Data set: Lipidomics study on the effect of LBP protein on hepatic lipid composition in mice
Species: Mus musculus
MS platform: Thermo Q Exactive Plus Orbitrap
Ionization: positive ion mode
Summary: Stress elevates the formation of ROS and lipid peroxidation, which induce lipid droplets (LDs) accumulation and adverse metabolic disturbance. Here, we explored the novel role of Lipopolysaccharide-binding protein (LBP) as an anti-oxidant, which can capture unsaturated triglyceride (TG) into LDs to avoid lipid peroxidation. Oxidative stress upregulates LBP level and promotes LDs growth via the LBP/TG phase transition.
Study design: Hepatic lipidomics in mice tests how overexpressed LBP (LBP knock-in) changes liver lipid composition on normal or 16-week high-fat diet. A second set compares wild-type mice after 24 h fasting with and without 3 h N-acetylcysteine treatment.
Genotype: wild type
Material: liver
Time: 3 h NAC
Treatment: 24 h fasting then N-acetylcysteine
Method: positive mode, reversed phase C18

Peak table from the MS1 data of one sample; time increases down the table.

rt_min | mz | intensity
20.46 | 871.7128 | 4.2e5
20.49 | 1469.0159 | 7.0e5
20.49 | 807.5709 | 6.8e5
20.51 | 758.5686 | 2.2e6
20.51 | 782.5682 | 1.7e6
20.51 | 760.5819 | 1.1e6
20.51 | 879.7392 | 1.0e6
20.51 | 877.7274 | 6.9e5
20.51 | 905.7558 | 5.9e5
20.51 | 496.3391 | 4.3e5
20.51 | 811.6021 | 4.1e5
20.63 | 903.7414 | 4.5e5
20.63 | 878.7321 | 3.8e5
20.65 | 907.7708 | 4.0e5
20.67 | 226.9512 | 9.5e5
20.69 | 430.9131 | 5.7e5
20.72 | 498.9005 | 5.0e5
20.72 | 566.8877 | 3.9e5
20.72 | 362.9255 | 3.5e5
20.86 | 904.7506 | 3.7e5
20.86 | 379.0129 | 3.6e5
20.88 | 758.5684 | 5.7e6
20.88 | 834.5993 | 4.8e6
20.88 | 760.5832 | 4.0e6
20.88 | 786.5993 | 3.8e6
20.88 | 810.5991 | 3.2e6
20.88 | 784.5828 | 1.6e6
20.88 | 808.5817 | 1.6e6
20.88 | 734.5685 | 1.4e6
20.88 | 768.5526 | 1.1e6
20.88 | 813.6838 | 6.7e5
20.88 | 932.7887 | 4.3e5
20.88 | 764.5209 | 4.2e5
20.88 | 787.6650 | 4.1e5
20.88 | 708.5113 | 4.0e5
20.88 | 815.6976 | 3.7e5
20.91 | 782.5683 | 3.0e6
20.91 | 792.5522 | 1.6e6
20.93 | 895.7124 | 1.1e6
20.93 | 921.7263 | 5.5e5
20.95 | 919.7110 | 4.6e5
21.00 | 807.5717 | 2.2e6
21.00 | 893.6966 | 6.8e5
21.00 | 830.5685 | 6.1e5
21.00 | 869.6976 | 3.5e5
21.12 | 806.5682 | 4.9e6
21.12 | 832.5830 | 8.2e5
21.35 | 496.3390 | 4.1e5
